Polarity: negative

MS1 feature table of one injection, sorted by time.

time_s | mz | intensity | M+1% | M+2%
182 | 100.936 | 5.1e0 | - | -
182 | 112.984 | 6.1e0 | - | -
183 | 134.870 | 8.1e0 | - | -
183 | 474.163 | 3.6e0 | - | -
183 | 306.076 | 2.1e1 | - | -
183 | 183.015 | 1.8e1 | - | -
183 | 132.871 | 6.6e0 | - | -
183 | 100.951 | 3.0e0 | - | -
184 | 146.939 | 1.4e1 | - | -
184 | 102.947 | 2.3e1 | - | -
185 | 422.023 | 1.1e1 | - | -
185 | 145.932 | 8.1e0 | - | -
185 | 117.923 | 7.1e0 | - | -
185 | 100.928 | 6.1e0 | - | -
186 | 167.034 | 3.0e0 | - | -
187 | 129.875 | 3.0e0 | - | -
188 | 518.960 | 3.6e1 | - | -
188 | 406.040 | 9.1e0 | - | -
188 | 223.055 | 4.1e0 | - | -
188 | 612.144 | 5.1e0 | - | -
189 | 174.872 | 5.1e0 | - | -
190 | 102.949 | 1.8e1 | - | -
190 | 173.867 | 6.1e0 | - | -
192 | 137.009 | 4.6e1 | - | -
192 | 611.135 | 1.8e1 | - | -
192 | 145.933 | 8.4e0 | - | -
192 | 600.095 | 4.1e0 | - | -
192 | 286.066 | 3.9e1 | - | -
192 | 218.864 | 7.1e0 | - | -
193 | 153.018 | 2.1e1 | - | -
193 | 152.008 | 1.8e1 | - | -
193 | 306.072 | 1.5e1 | - | -
193 | 371.097 | 5.3e1 | - | -
193 | 117.055 | 3.9e1 | - | -
193 | 191.034 | 9.1e0 | - | -
193 | 612.128 | 7.1e0 | - | -
193 | 385.123 | 5.1e0 | - | -
194 | 117.932 | 5.1e0 | - | -
195 | 115.923 | 8.1e0 | - | -
195 | 193.053 | 2.5e1 | - | -
196 | 209.042 | 1.7e1 | - | -
196 | 102.950 | 1.7e1 | - | -
196 | 441.050 | 1.6e1 | - | -
197 | 223.080 | 3.0e0 | - | -
198 | 749.213 | 1.6e1 | - | -
198 | 100.929 | 5.1e0 | - | -
198 | 137.008 | 4.6e1 | - | -
200 | 178.980 | 5.5e0 | - | -
200 | 183.010 | 1.3e1 | - | -
203 | 966.112 | 3.0e1 | - | -
203 | 226.877 | 2.3e1 | - | -
203 | 196.882 | 1.2e1 | - | -
203 | 733.063 | 1.0e1 | - | -
203 | 227.021 | 2.6e1 | - | -
203 | 947.024 | 2.0e1 | - | -
203 | 707.055 | 1.6e1 | - | -
204 | 785.967 | 3.7e1 | - | -
204 | 703.055 | 3.2e1 | - | -
204 | 367.090 | 2.9e1 | - | -
204 | 1454.142 | 2.8e1 | - | -
204 | 269.022 | 2.8e1 | - | -
204 | 121.955 | 1.8e1 | - | -
204 | 597.928 | 4.7e1 | - | -
204 | 464.062 | 4.3e1 | - | -
204 | 461.037 | 3.2e1 | - | -
204 | 721.003 | 3.1e1 | - | -
204 | 489.022 | 2.6e1 | - | -
204 | 959.021 | 2.2e1 | - | -
204 | 462.039 | 1.9e1 | - | -
204 | 797.134 | 1.6e1 | - | -
205 | 345.913 | 4.8e1 | - | -
205 | 247.840 | 2.8e1 | - | -
205 | 541.978 | 2.6e1 | - | -
205 | 183.015 | 1.7e1 | - | -
205 | 115.921 | 1.3e1 | - | -
205 | 600.940 | 1.2e1 | - | -
205 | 547.959 | 3.6e1 | - | -
205 | 568.989 | 1.6e1 | - | -
205 | 485.017 | 1.3e1 | - | -
205 | 570.961 | 8.1e0 | - | -
206 | 452.048 | 4.3e1 | - | -
206 | 662.908 | 1.6e1 | - | -
207 | 611.136 | 1.6e1 | - | -
207 | 784.129 | 1.3e1 | - | -
207 | 162.891 | 8.1e0 | - | -
207 | 186.849 | 5.9e0 | - | -
208 | 478.083 | 2.2e1 | - | -
208 | 517.982 | 1.3e1 | - | -
209 | 103.925 | 1.2e1 | - | -
209 | 178.977 | 5.7e0 | - | -
210 | 611.153 | 1.8e1 | - | -
211 | 445.026 | 1.0e1 | - | -
211 | 174.880 | 5.7e0 | - | -
211 | 170.833 | 1.2e1 | - | -
212 | 138.051 | 1.3e1 | - | -
213 | 247.062 | 4.8e1 | - | -
213 | 128.930 | 4.1e0 | - | -
213 | 784.152 | 2.4e1 | - | -
214 | 854.125 | 2.1e1 | - | -
214 | 178.979 | 7.8e0 | - | -
